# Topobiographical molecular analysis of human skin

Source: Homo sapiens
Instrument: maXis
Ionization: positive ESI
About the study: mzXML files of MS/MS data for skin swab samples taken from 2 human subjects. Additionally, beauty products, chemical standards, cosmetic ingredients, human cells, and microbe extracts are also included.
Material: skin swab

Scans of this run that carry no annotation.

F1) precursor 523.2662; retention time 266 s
```text
[115.0521]=2222
[126.0588]=2137
[143.1080]=2137
[163.1144]=2307
[189.0810]=2222
[212.0724]=2222
[295.2014]=3077
[330.1460]=2222
[390.1191]=2307
[398.1480]=2222
[485.3276]=3930
[503.3333]=2649
[521.2690]=2307
[521.3405]=9999
```

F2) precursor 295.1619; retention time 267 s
```text
[105.0336]=656
[154.0785]=453
[211.0759]=9999
[212.0770]=2617
[293.2100]=516
```

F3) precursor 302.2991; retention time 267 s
```text
[91.0515]=1042
[123.0565]=720
[137.0627]=1017
[183.1730]=1415
[185.0698]=695
[203.1913]=794
[211.0775]=943
[236.2336]=992
[237.2433]=968
[246.1850]=670
[266.2469]=9999
[267.1896]=893
[267.2537]=1861
[284.2603]=1612
```

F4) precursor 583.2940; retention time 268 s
```text
[102.0672]=3648
[105.0714]=5269
[128.0625]=6617
[143.0871]=5000
[201.1324]=5000
[210.0475]=5943
[290.1705]=3513
[387.2537]=3917
[411.7920]=3782
[523.2164]=5404
[524.2210]=3648
[580.3533]=5674
[581.2784]=9999
[581.3604]=5943
```

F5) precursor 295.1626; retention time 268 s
```text
[103.0562]=882
[107.0473]=1083
[131.0499]=2512
[132.0564]=1189
[199.0742]=976
[211.0746]=9999
[212.0795]=1564
[237.0912]=2433
[241.0854]=936
[253.0858]=2032
[253.1204]=3022
[254.1211]=815
[293.1727]=1083
[293.2118]=842
```

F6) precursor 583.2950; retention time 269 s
```text
[123.0830]=2443
[141.0674]=3513
[153.0928]=2062
[155.0821]=2902
[207.1013]=2977
[233.0780]=2519
[237.0281]=2137
[254.1476]=2137
[261.1122]=3434
[295.1277]=2062
[301.0860]=2214
[367.2279]=3434
[551.3188]=2671
[581.3647]=9999
```

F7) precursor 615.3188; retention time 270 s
```text
[119.0814]=1640
[223.1320]=954
[261.1084]=9999
[262.1127]=1412
[265.1361]=1221
[339.1867]=1069
[377.1433]=1030
[495.6892]=1030
[497.2575]=1030
[583.3101]=1260
[599.3732]=1260
[613.3045]=1794
[613.3544]=1069
[615.3217]=1069
```

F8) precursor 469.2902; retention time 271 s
```text
[125.0956]=2804
[143.1080]=3410
[149.0652]=2500
[203.1467]=2424
[211.1613]=2424
[227.1265]=2804
[233.0748]=5226
[261.1079]=9999
[267.1552]=2575
[332.1650]=2273
[433.2680]=2424
[435.2845]=3106
[451.3147]=2273
[467.2564]=4469
```

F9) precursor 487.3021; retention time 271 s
```text
[107.0837]=1698
[137.0999]=1321
[145.0625]=1434
[171.1035]=1434
[227.1259]=6904
[228.1265]=1546
[245.1424]=5019
[246.1399]=1396
[293.1714]=2717
[365.2027]=2340
[452.2469]=1510
[453.2440]=1359
[469.2417]=9999
[470.2448]=2189
```

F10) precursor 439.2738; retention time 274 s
```text
[135.0819]=6862
[147.0885]=4705
[170.1051]=5490
[182.1118]=5098
[201.1247]=7058
[207.0613]=4705
[225.1504]=4901
[226.1001]=5294
[265.0294]=5686
[297.1520]=4901
[342.1208]=5294
[351.2576]=5098
[407.2838]=9999
[437.2184]=5686
```

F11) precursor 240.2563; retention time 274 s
```text
[105.0324]=4537
[106.0385]=525
[111.1217]=504
[125.0963]=546
[137.0977]=525
[142.9963]=504
[158.9865]=504
[163.0757]=9999
[164.0783]=1848
[165.9865]=504
[179.1031]=546
[180.0783]=483
[183.1760]=609
[221.1538]=483
```

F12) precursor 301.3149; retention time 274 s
```text
[91.0535]=638
[113.0597]=780
[121.1009]=1064
[122.0990]=591
[143.1129]=1371
[191.0824]=567
[193.0747]=638
[203.1763]=591
[240.1054]=685
[240.2307]=9999
[241.2365]=5458
[242.2377]=804
[257.1074]=638
[299.1865]=945
```

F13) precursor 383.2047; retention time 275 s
```text
[121.1003]=2841
[127.1171]=3297
[134.0694]=2613
[161.1297]=2841
[263.1179]=4658
[281.1546]=2841
[285.1326]=2727
[308.1864]=2613
[314.2300]=2613
[323.1450]=9999
[324.0797]=2613
[331.2238]=2841
[345.2357]=2727
[381.1779]=5795
```

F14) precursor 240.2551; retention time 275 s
```text
[93.0719]=738
[105.0326]=5541
[106.0386]=1214
[125.0944]=607
[132.0611]=686
[143.1105]=633
[158.9940]=607
[163.0752]=9999
[164.0797]=1847
[171.0999]=607
[197.0792]=844
[205.1546]=712
[220.1071]=633
[223.1679]=633
```

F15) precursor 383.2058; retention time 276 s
```text
[111.0798]=9724
[127.1081]=3699
[185.1160]=5343
[217.0822]=4931
[233.0715]=3699
[323.0747]=5480
[323.1474]=9724
[347.2129]=4656
[364.2443]=5343
[365.0997]=4523
[365.2353]=6849
[366.2230]=5343
[381.1901]=9999
[381.2285]=6986
```

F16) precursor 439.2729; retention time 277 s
```text
[93.0010]=6840
[133.1095]=6049
[145.1011]=9999
[230.0790]=6049
[236.1383]=6840
[245.0840]=6049
[251.1391]=6313
[271.1598]=6576
[303.2013]=6313
[358.2759]=6313
[365.2092]=6576
[399.0853]=6313
[407.2175]=6576
[437.2463]=7104
```

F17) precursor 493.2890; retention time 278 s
```text
[107.0968]=4481
[135.1177]=7582
[153.0957]=4309
[183.1070]=4481
[187.1097]=4653
[209.1508]=5171
[231.1661]=4653
[295.1915]=4481
[305.1294]=6376
[335.2346]=4653
[455.2978]=6033
[477.3026]=4481
[490.2994]=6723
[491.2584]=9999
```

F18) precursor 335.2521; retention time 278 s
```text
[111.0818]=3943
[135.0843]=3663
[149.0596]=9999
[150.0623]=8311
[157.0868]=3663
[173.0953]=3521
[223.2004]=4507
[260.1226]=3804
[266.0144]=3804
[267.1247]=3663
[281.2198]=4226
[294.1537]=3804
[315.1681]=3663
[333.2057]=4648
```

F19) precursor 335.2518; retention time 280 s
```text
[106.0438]=3097
[149.0591]=6312
[150.0633]=9999
[155.1069]=4168
[157.0195]=3097
[185.1240]=4644
[201.1332]=2976
[205.0833]=2857
[249.1044]=3097
[319.2133]=4168
[324.2228]=3452
[333.1670]=2976
[333.2049]=3810
[333.3134]=4049
```

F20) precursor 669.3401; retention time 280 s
```text
[105.0714]=6479
[117.0670]=6853
[129.0692]=5742
[154.0767]=6666
[161.0884]=5555
[245.1458]=5555
[337.1121]=7408
[352.6975]=5368
[353.1956]=9999
[367.1708]=5555
[579.6560]=5742
[626.9761]=5924
[667.2452]=6111
[667.3712]=7222
```

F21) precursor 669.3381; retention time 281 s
```text
[91.0516]=6092
[105.0693]=9999
[121.0678]=6407
[123.0433]=6717
[128.0608]=6249
[129.0704]=8749
[131.0804]=7189
[141.0714]=6407
[143.0857]=7032
[145.1011]=6249
[157.1006]=6249
[168.0920]=6249
[227.1439]=6092
[261.1085]=6564
```

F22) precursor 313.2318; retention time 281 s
```text
[105.0331]=3481
[108.0661]=588
[111.0797]=588
[123.0830]=686
[149.0593]=9999
[150.0620]=1030
[181.1251]=662
[202.0705]=637
[222.0968]=613
[233.1807]=662
[275.1491]=784
[279.1976]=2868
[279.2327]=613
[295.2324]=735
```

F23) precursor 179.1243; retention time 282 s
```text
[97.9883]=3389
[103.0553]=7627
[104.9981]=3728
[105.0319]=3389
[105.0693]=4235
[106.0766]=3558
[123.0448]=9999
[133.0194]=3728
[133.0652]=3389
[145.0317]=3898
[148.0379]=3558
[161.0666]=4575
[161.0939]=8130
[162.1009]=4915
```

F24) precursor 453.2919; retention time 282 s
```text
[115.0523]=3257
[146.0848]=2696
[181.1188]=3145
[195.0718]=2808
[195.0996]=3933
[227.1305]=9999
[253.0712]=2808
[271.2220]=2921
[385.2260]=3482
[419.2807]=3145
[437.2651]=5392
[451.1914]=6178
[451.2332]=7300
[451.2677]=7867
```

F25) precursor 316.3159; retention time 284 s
```text
[105.0333]=2092
[149.0592]=4602
[150.0642]=765
[197.1915]=806
[214.2152]=408
[250.2522]=1795
[251.2557]=959
[263.2398]=459
[278.2513]=684
[280.2643]=9999
[281.2646]=2092
[282.2686]=408
[298.2714]=704
```

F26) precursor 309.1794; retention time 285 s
```text
[107.0501]=3869
[133.0653]=8114
[137.0596]=9999
[147.0422]=4944
[161.0592]=4300
[162.0685]=5967
[163.0760]=3333
[185.0952]=6931
[229.0830]=3333
[235.0742]=5375
[236.0801]=4784
[255.1021]=3601
[267.1020]=8169
[277.1213]=7689
```

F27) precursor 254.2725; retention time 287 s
```text
[95.0505]=942
[98.9769]=870
[105.0324]=3659
[106.0364]=978
[117.0923]=1123
[122.0793]=1014
[127.0813]=978
[136.1171]=978
[163.0755]=9999
[201.1193]=906
[209.0663]=1123
[209.1583]=1268
[237.2233]=906
[252.1713]=942
```

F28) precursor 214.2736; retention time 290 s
```text
[100.9908]=4263
[106.0347]=6062
[119.0837]=3442
[120.0665]=3605
[143.1034]=3770
[149.0581]=3605
[153.0929]=3770
[158.0553]=3442
[158.0728]=4918
[174.1381]=3933
[184.0894]=4588
[193.0968]=4098
[203.0696]=3605
[212.2000]=9999
```

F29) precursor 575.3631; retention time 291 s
```text
[227.1263]=6308
[227.1631]=2192
[261.1088]=4846
[337.1035]=9999
[365.1358]=2076
[366.1435]=1731
[387.2024]=5229
[388.2065]=2423
[397.2196]=2768
[401.2215]=2307
[415.2358]=3654
[539.2843]=3115
[540.2862]=1731
[557.2881]=3501
```

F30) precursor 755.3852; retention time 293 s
```text
[95.0523]=4588
[132.0864]=4118
[155.0837]=4355
[195.1155]=9999
[197.1517]=3649
[206.1068]=3295
[223.1499]=3412
[229.1549]=3765
[253.1606]=6824
[254.1635]=4355
[263.1264]=4708
[515.2177]=4825
[722.4908]=3530
[753.2866]=3882
```

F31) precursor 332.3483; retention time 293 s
```text
[98.9860]=884
[105.0352]=2651
[109.0648]=763
[123.1221]=542
[149.0593]=9999
[150.0628]=984
[155.1052]=743
[177.0837]=562
[261.2236]=783
[270.2756]=843
[279.2288]=663
[280.2377]=622
[297.2102]=622
[315.2230]=643
```

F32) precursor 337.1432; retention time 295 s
```text
[98.9827]=1700
[106.0601]=1769
[125.0980]=1837
[149.0629]=1700
[155.1069]=3673
[157.0917]=2178
[193.1243]=1837
[201.1275]=2721
[221.9545]=1769
[239.1296]=1837
[326.1355]=1837
[329.1714]=1769
[335.1809]=2313
[335.2209]=9999
```

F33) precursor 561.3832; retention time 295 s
```text
[125.0955]=2333
[213.1101]=3706
[227.1269]=6196
[233.0765]=2013
[245.1381]=3227
[355.2095]=3098
[356.2143]=3066
[369.2253]=3513
[373.2227]=4792
[387.2382]=4760
[401.2151]=6962
[525.3058]=4216
[543.3158]=9999
[544.3223]=5078
```

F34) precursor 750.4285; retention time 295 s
```text
[131.0855]=2932
[154.0785]=3188
[167.0858]=7070
[169.1002]=3535
[183.1140]=3447
[195.1153]=4482
[211.1484]=3361
[253.1552]=2932
[313.1827]=4741
[314.1834]=3103
[373.1996]=7411
[554.2713]=3361
[613.2886]=9999
[673.3094]=4482
```

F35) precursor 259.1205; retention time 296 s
```text
[106.0345]=3620
[121.1013]=3620
[123.0840]=3794
[127.1126]=3620
[141.9899]=3964
[159.1194]=3964
[164.0809]=9999
[179.1429]=3964
[201.0994]=4482
[203.0213]=3794
[218.1028]=3794
[221.1851]=3794
[233.9282]=3794
[257.2380]=3794
```

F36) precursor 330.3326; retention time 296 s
```text
[105.0330]=2578
[119.0880]=940
[123.1205]=975
[133.1019]=1255
[137.0580]=1255
[149.0590]=9999
[150.0622]=940
[155.1075]=1881
[157.0818]=1150
[201.1727]=940
[253.0901]=1708
[266.2207]=1742
[270.2742]=1150
[293.2165]=1289
```

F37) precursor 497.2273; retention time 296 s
```text
[162.1333]=652
[167.1104]=956
[209.1190]=886
[261.1098]=9999
[262.1158]=1515
[267.1592]=699
[299.1606]=699
[304.0917]=723
[311.1851]=699
[331.1934]=723
[383.1409]=652
[445.2685]=862
[446.3025]=1002
[495.2968]=816
```

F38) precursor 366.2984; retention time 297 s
```text
[99.0124]=1678
[103.0190]=1544
[111.9932]=1477
[130.0503]=1611
[147.0597]=1544
[153.0929]=1611
[164.0071]=1611
[171.0453]=1813
[210.1093]=1678
[250.1192]=1611
[314.2088]=1813
[348.2522]=9999
[349.2618]=2014
[364.1749]=1611
```

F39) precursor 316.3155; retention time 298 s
```text
[105.0357]=1889
[109.0987]=481
[149.0588]=9999
[150.0604]=1230
[171.0115]=481
[171.1014]=481
[187.1532]=464
[243.2087]=695
[245.2219]=641
[254.2506]=677
[263.2376]=695
[280.2620]=1498
[281.2649]=749
[298.2746]=2085
```

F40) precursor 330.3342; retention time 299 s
```text
[105.0333]=1523
[125.0986]=710
[128.9845]=736
[133.0858]=1015
[149.0594]=9999
[150.0681]=863
[171.0990]=1066
[236.0893]=685
[264.0852]=787
[264.2686]=1269
[277.2181]=736
[294.2775]=7133
[295.2830]=2107
[312.2894]=1244
```

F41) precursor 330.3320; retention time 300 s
```text
[93.0719]=939
[105.0347]=2717
[125.0992]=1343
[149.0597]=9999
[150.0612]=2114
[171.0991]=2851
[232.2176]=1040
[262.2466]=1443
[264.2736]=2147
[277.2227]=1074
[291.1877]=973
[293.2679]=1443
[294.2791]=5302
[295.2750]=1510
```

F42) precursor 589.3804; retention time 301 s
```text
[213.1122]=2370
[227.1280]=5087
[383.2058]=3327
[397.2210]=1955
[398.2252]=1274
[401.2150]=9999
[402.2223]=2224
[415.2326]=4043
[416.2327]=1421
[535.2926]=1315
[553.3004]=4091
[554.3027]=1810
[571.3103]=4982
[572.3154]=1623
```

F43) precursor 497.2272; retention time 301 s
```text
[95.0465]=1538
[101.0727]=1538
[205.1233]=1731
[261.1110]=9999
[279.2010]=1602
[307.1786]=2564
[343.1612]=1794
[349.1518]=1923
[381.0616]=1602
[444.3347]=1602
[479.3501]=1666
[483.3154]=1666
[495.2449]=2050
[495.2871]=2179
```

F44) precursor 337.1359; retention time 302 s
```text
[91.0592]=1619
[123.0434]=2041
[124.9919]=1901
[133.0607]=1619
[153.1249]=2887
[179.1122]=2182
[187.1097]=1619
[207.1015]=1619
[223.1352]=1689
[253.1914]=1830
[303.2083]=1830
[317.2011]=2112
[318.2113]=1689
[335.2185]=9999
```

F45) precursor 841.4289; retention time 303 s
```text
[105.0653]=6061
[119.0847]=9999
[121.1014]=6968
[131.0844]=5757
[159.0818]=6366
[167.0853]=9241
[179.0830]=8030
[196.1241]=7123
[221.1305]=9241
[238.1653]=6968
[279.1746]=7273
[280.1686]=6061
[421.2016]=6211
[541.2358]=9396
```

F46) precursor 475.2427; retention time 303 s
```text
[105.0324]=5986
[117.0903]=2379
[131.0807]=1821
[143.1042]=1301
[149.0598]=9999
[150.0638]=2230
[191.1429]=1227
[193.0870]=6913
[194.0889]=1078
[227.0562]=1152
[233.0844]=1078
[261.1134]=1041
[341.1041]=1189
[342.1504]=1041
```

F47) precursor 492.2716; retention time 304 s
```text
[105.0332]=6415
[117.0909]=5795
[149.0209]=1108
[149.0591]=9999
[150.0616]=4006
[163.0756]=2834
[193.0848]=8402
[195.0912]=1140
[221.1144]=2313
[237.0759]=1009
[335.1689]=977
[341.1021]=4462
[399.1430]=1302
[476.2163]=1042
```

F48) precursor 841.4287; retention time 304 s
```text
[115.0559]=6561
[117.0687]=5780
[119.0855]=5624
[135.0774]=5780
[167.0840]=6248
[193.1037]=8280
[221.1334]=8751
[222.1413]=7029
[279.1729]=9999
[363.1435]=6875
[481.2130]=7029
[601.2543]=5937
[661.2762]=9842
[761.3367]=6248
```

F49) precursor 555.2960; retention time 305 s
```text
[105.0722]=4730
[117.0699]=8242
[131.0866]=9999
[227.1571]=5674
[277.1779]=6354
[295.1538]=5407
[495.2256]=5000
[504.3104]=4461
[505.3468]=4189
[519.3338]=6757
[540.3492]=4866
[541.3671]=5946
[553.2933]=4325
[553.3369]=4325
```

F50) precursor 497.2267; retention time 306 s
```text
[99.0856]=2028
[105.0299]=3694
[129.0530]=3333
[139.0766]=2173
[259.1486]=1956
[259.2072]=1883
[261.1068]=9999
[277.1480]=2391
[295.1891]=1883
[353.2055]=2318
[379.2354]=1883
[463.3061]=2463
[465.2417]=2536
[494.3004]=1883
```

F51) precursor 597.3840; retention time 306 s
```text
[137.0953]=1363
[172.1000]=1464
[203.0581]=1363
[211.0956]=1414
[269.1367]=1515
[283.1515]=1515
[286.2045]=1414
[333.2222]=1414
[359.1871]=1868
[365.1259]=1363
[370.2351]=1868
[455.7695]=1363
[578.3801]=1566
[595.3439]=9999
```

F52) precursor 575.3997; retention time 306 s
```text
[125.0962]=1833
[227.1270]=4545
[245.1383]=1937
[261.1082]=2240
[337.1052]=3232
[365.1354]=1115
[369.2245]=4819
[387.2372]=9999
[388.2426]=2315
[415.2338]=4519
[539.3200]=4035
[540.3270]=1229
[557.3292]=7099
[558.3347]=2212
```

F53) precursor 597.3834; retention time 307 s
```text
[107.0824]=1700
[141.0910]=2381
[153.0846]=1836
[177.0599]=1700
[179.0099]=1768
[192.1199]=1700
[211.1325]=1700
[224.1282]=1973
[233.1837]=1836
[264.1627]=1836
[307.1400]=1768
[362.2005]=2517
[519.2934]=1768
[595.3375]=9999
```

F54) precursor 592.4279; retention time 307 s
```text
[125.0943]=1803
[227.1278]=2822
[245.1368]=1632
[369.2244]=2142
[387.2366]=9999
[388.2429]=2109
[399.2383]=1496
[415.2326]=4353
[416.2305]=1462
[539.3201]=4047
[556.3504]=2109
[557.3301]=4694
[558.3366]=1972
[575.3452]=1632
```

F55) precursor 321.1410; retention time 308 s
```text
[105.0348]=2500
[127.0723]=1736
[131.1023]=1666
[171.1354]=1806
[199.0732]=9999
[217.0909]=2431
[282.2836]=1945
[283.1853]=1736
[288.2163]=1945
[299.1262]=1736
[303.2263]=2500
[305.1571]=1945
[305.2242]=1945
[319.1828]=3612
```

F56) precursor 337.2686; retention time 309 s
```text
[95.0484]=5435
[119.0836]=5000
[142.0729]=4784
[147.1175]=5220
[150.9893]=5000
[161.0110]=6523
[212.9798]=5000
[221.1318]=5000
[227.1447]=5000
[238.1038]=5871
[273.0522]=5656
[303.2059]=5220
[305.1764]=6307
[335.2183]=9999
```

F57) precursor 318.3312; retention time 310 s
```text
[149.0644]=644
[282.2799]=973
[282.3214]=429
[300.2934]=1545
[316.3197]=9999
```

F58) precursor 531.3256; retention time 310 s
```text
[105.0683]=449
[119.0850]=9999
[120.0891]=965
[133.0638]=1327
[209.0489]=460
[235.1493]=735
[243.0999]=515
[261.1080]=504
[263.1287]=1514
[307.1164]=581
[411.1813]=691
[412.1803]=559
```

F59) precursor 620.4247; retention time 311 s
```text
[97.1012]=1127
[125.0957]=2254
[153.0932]=1454
[227.1269]=4035
[228.1324]=1634
[379.2078]=1127
[397.2225]=5063
[415.2311]=9999
[416.2379]=2695
[567.3141]=4982
[568.3240]=1372
[585.3294]=5639
[586.3298]=1650
[587.3427]=1095
```

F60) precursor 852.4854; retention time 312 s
```text
[119.0845]=859
[242.1122]=573
[246.0760]=617
[254.1668]=573
[263.0836]=859
[416.2223]=661
[437.1933]=9999
[438.1942]=2951
[439.2033]=1101
[498.7801]=639
[683.2495]=595
[692.4326]=617
[759.3508]=639
[850.0624]=639
```

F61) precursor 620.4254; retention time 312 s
```text
[125.0966]=2231
[171.1039]=1610
[227.1283]=4179
[365.1325]=1271
[397.2234]=2287
[398.2313]=1158
[415.2312]=9999
[416.2355]=1666
[567.3168]=3305
[568.3254]=1666
[585.3287]=5000
[586.3260]=1977
[603.3392]=1864
[618.4322]=1243
```

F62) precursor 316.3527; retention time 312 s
```text
[95.0349]=754
[105.0336]=3526
[117.0550]=532
[126.0969]=554
[134.1062]=665
[141.1280]=909
[149.0588]=9999
[150.0623]=953
[153.0658]=576
[156.9772]=554
[167.1077]=554
[240.1177]=599
[283.1907]=732
[300.2793]=776
```

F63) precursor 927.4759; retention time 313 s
```text
[119.0866]=2857
[143.0826]=3359
[199.1501]=3529
[206.1068]=2857
[365.2109]=3444
[366.2410]=4285
[507.2341]=4536
[508.2407]=3276
[511.3401]=4536
[567.2568]=3276
[687.2935]=4116
[923.0067]=9999
[924.0090]=6134
[925.4346]=3444
```

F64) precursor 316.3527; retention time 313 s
```text
[105.0322]=2207
[106.0872]=1037
[149.0599]=9999
[150.0622]=1170
[155.1029]=618
[165.1166]=552
[216.9913]=596
[222.1917]=618
[229.1089]=574
[237.1109]=596
[251.2052]=552
[279.2333]=618
[298.3084]=751
[309.1855]=574
```

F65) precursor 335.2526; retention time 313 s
```text
[105.0305]=2585
[111.0798]=2361
[131.0818]=2585
[149.0593]=9999
[150.0602]=2585
[151.0612]=2473
[209.1150]=2585
[238.1714]=2585
[275.2020]=2921
[292.0467]=2921
[301.1862]=2697
[318.2325]=2585
[319.2082]=2473
[333.2036]=3483
```

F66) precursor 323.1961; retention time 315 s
```text
[105.0701]=768
[115.0513]=835
[131.0494]=568
[133.0642]=1285
[151.0749]=684
[161.0596]=835
[176.0829]=801
[177.0871]=584
[185.0951]=551
[227.1050]=851
[259.1707]=901
[287.1641]=768
[321.1086]=9999
[321.2033]=2688
```

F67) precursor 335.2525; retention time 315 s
```text
[109.0999]=6315
[150.0609]=9999
[153.9625]=6579
[157.0220]=6050
[161.1019]=5789
[181.1311]=6579
[192.0290]=6050
[193.0857]=6050
[193.1299]=6050
[222.1205]=6315
[272.1855]=6840
[315.2599]=6840
[319.2140]=6050
[331.2129]=6579
```

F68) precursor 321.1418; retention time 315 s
```text
[121.1035]=5711
[123.0433]=6189
[143.0914]=5711
[161.0590]=8094
[189.1139]=5711
[265.2610]=6189
[276.1833]=6664
[277.0774]=7379
[301.9940]=6426
[302.2083]=9999
[303.1527]=5948
[304.1956]=9758
[306.2103]=6189
[319.1940]=6189
```

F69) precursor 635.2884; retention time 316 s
```text
[145.1025]=1825
[157.1007]=1587
[199.1498]=3056
[259.1673]=4880
[319.1881]=2182
[320.1898]=1428
[321.1086]=9999
[321.1987]=1548
[322.1112]=1865
[337.1005]=2103
[413.2055]=1389
[499.2444]=1825
[559.2704]=6430
[560.2842]=1944
```

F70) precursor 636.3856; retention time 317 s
```text
[105.0687]=1910
[157.1023]=1588
[199.1476]=4045
[200.1543]=2705
[259.1685]=6923
[260.1694]=2456
[319.1909]=3523
[320.1908]=2035
[321.1100]=2357
[439.2294]=1166
[499.2519]=1489
[559.2744]=9999
[560.2809]=2307
[561.2854]=1290
```

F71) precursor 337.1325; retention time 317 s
```text
[126.1349]=520
[133.1042]=585
[135.1275]=607
[149.0921]=455
[160.9883]=477
[195.1010]=477
[203.1263]=585
[230.1213]=477
[249.1234]=564
[293.1317]=477
[309.0737]=477
[318.1758]=499
[321.1620]=477
[335.2204]=9999
```

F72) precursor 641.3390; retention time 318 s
```text
[119.0837]=3119
[129.0701]=7613
[131.0836]=3209
[143.0857]=9999
[156.0892]=3119
[157.1004]=4494
[158.1036]=3853
[329.1687]=3209
[335.2197]=3301
[422.2803]=3027
[581.2466]=5228
[638.3030]=3301
[639.2758]=3209
[639.3262]=6146
```

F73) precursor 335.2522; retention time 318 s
```text
[105.8576]=5321
[106.0362]=5321
[131.0568]=4682
[147.1224]=6385
[149.0605]=8940
[149.1285]=5536
[150.0603]=9999
[191.1401]=9579
[199.1474]=4897
[228.0988]=4897
[263.0975]=5107
[279.1910]=5107
[313.1337]=5746
[333.1997]=8087
```

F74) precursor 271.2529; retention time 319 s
```text
[91.0516]=4167
[109.1013]=6459
[109.9990]=4582
[121.0992]=4375
[124.0822]=5209
[155.1020]=4792
[158.9590]=5414
[185.0483]=4792
[212.1334]=5624
[217.1946]=9999
[234.1595]=5209
[235.2012]=4375
[237.1851]=7709
[269.1663]=5834
```

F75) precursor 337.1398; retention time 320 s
```text
[95.0833]=1555
[128.0603]=1000
[151.0944]=815
[175.1496]=926
[230.0488]=1111
[245.2034]=852
[259.1749]=889
[263.0780]=852
[282.2558]=815
[295.1675]=815
[321.2030]=1630
[334.2086]=926
[335.1761]=1445
[335.2167]=9999
```

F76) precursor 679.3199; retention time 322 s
```text
[129.0545]=1144
[149.0596]=1737
[150.1085]=1271
[193.0884]=1186
[211.9740]=1271
[267.0543]=1440
[337.1057]=9237
[338.1107]=1864
[365.1370]=9999
[365.2296]=2119
[366.1400]=2585
[521.7247]=1313
[660.3933]=1313
[679.3113]=1737
```

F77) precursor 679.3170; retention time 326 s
```text
[337.1062]=6791
[338.1086]=1755
[365.1361]=9999
[366.1399]=2428
[367.1401]=672
[487.3320]=521
[582.9688]=480
[629.3932]=494
[642.4346]=466
```

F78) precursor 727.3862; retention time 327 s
```text
[115.0553]=5092
[117.0691]=3333
[129.0713]=3241
[131.0819]=3518
[133.1028]=3795
[143.0811]=5092
[149.0580]=3333
[157.1003]=3702
[169.0953]=4166
[225.1660]=9999
[411.2343]=4443
[647.3082]=3610
[667.3008]=3241
[725.4539]=3333
```

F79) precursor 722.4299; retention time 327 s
```text
[128.0613]=1771
[131.0856]=1701
[142.0785]=1528
[155.0868]=1632
[169.0997]=1354
[183.1177]=2396
[225.1625]=2084
[285.1859]=4514
[345.2062]=4028
[405.2242]=3193
[411.2401]=2014
[585.2985]=1354
[645.3112]=9999
[646.3207]=2291
```

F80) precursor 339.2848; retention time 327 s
```text
[337.1051]=9999
```

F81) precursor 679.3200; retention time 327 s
```text
[121.1080]=410
[299.1711]=410
[337.1020]=4541
[338.1118]=735
[339.1089]=523
[365.1357]=9999
[365.1878]=552
[366.1404]=2319
[463.1816]=410
[677.3798]=594
```

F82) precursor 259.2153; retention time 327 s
```text
[89.0685]=2892
[97.0999]=3375
[99.0792]=5059
[123.1206]=3131
[125.0955]=9999
[153.0905]=4096
[171.1038]=8074
[172.1094]=5300
[189.1111]=6387
[203.1801]=3375
[225.1839]=3615
[240.2690]=6624
[242.1804]=4215
[257.1936]=3012
```

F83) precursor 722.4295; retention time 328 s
```text
[128.0649]=2651
[129.0663]=2229
[155.0859]=2529
[169.1012]=2469
[225.1657]=2651
[226.1612]=2229
[285.1823]=5903
[345.2057]=6445
[405.2277]=6865
[585.2940]=3613
[645.3165]=9999
[646.3112]=8315
[647.3067]=2048
[720.4637]=2048
```

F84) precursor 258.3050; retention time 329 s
```text
[105.0303]=1741
[105.0694]=2802
[114.0626]=1817
[125.1008]=1969
[163.0749]=9999
[195.1099]=2045
[201.1276]=1817
[210.8726]=2121
[231.0088]=1817
[240.2686]=7803
[241.2230]=1893
[241.2715]=2500
[242.0286]=2500
[255.0931]=2045
```

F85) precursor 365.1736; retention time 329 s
```text
[142.0942]=4527
[191.1510]=4714
[192.8813]=4338
[193.1271]=4714
[209.1178]=4906
[233.1129]=4906
[243.0985]=9999
[244.1024]=4338
[267.1608]=7170
[309.2126]=4714
[323.1711]=4527
[324.6562]=5093
[333.1988]=4906
[341.1346]=6038
```

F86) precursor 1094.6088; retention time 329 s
```text
[181.0987]=5118
[193.0938]=5952
[205.1012]=7141
[207.1154]=6781
[233.1334]=5355
[287.1808]=6662
[417.2405]=9999
[477.2698]=6426
[559.2696]=7141
[619.2810]=5473
[679.3030]=6544
[717.3392]=5594
[859.3673]=5594
[1018.4573]=8567
```

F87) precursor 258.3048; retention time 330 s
```text
[102.9725]=2401
[106.0383]=2401
[107.0837]=3801
[163.0747]=9999
[164.0758]=4300
[185.1341]=2500
[203.1791]=4100
[216.1134]=2500
[218.1732]=2801
[228.0837]=2700
[229.9492]=2900
[240.2335]=4100
[240.2714]=4401
[241.2876]=2700
```

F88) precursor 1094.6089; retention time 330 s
```text
[179.0847]=5898
[207.1175]=8331
[271.1490]=6922
[273.1628]=6922
[357.2197]=8331
[417.2426]=6664
[477.2639]=6922
[619.2838]=6283
[657.3232]=6538
[739.3209]=6412
[859.3653]=6283
[979.4097]=6793
[1017.4515]=9999
[1018.4525]=6538
```

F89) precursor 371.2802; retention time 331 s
```text
[105.0321]=1299
[125.0957]=2430
[127.1125]=3503
[130.0798]=1638
[141.0934]=1356
[149.0565]=1525
[171.1015]=9999
[189.1116]=3106
[190.1138]=1356
[201.0840]=1525
[227.1263]=3841
[233.2323]=1356
[239.1358]=1356
[349.1330]=1356
```

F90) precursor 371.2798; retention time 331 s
```text
[97.0986]=2464
[107.0844]=2609
[109.0991]=1739
[127.1129]=6812
[149.0573]=4781
[153.0938]=3116
[163.0789]=3187
[171.1010]=9999
[172.1078]=1884
[189.1138]=5290
[190.1171]=2390
[203.1799]=3694
[227.1312]=4638
[280.0120]=1739
```

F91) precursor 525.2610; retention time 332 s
```text
[105.0693]=6427
[107.0864]=8213
[119.0880]=7678
[125.0985]=5537
[149.0639]=7144
[197.1321]=5537
[205.1317]=5179
[337.2741]=5179
[360.2713]=7320
[423.1425]=5000
[473.3630]=7144
[487.3506]=4820
[489.3546]=8930
[507.3529]=9999
```
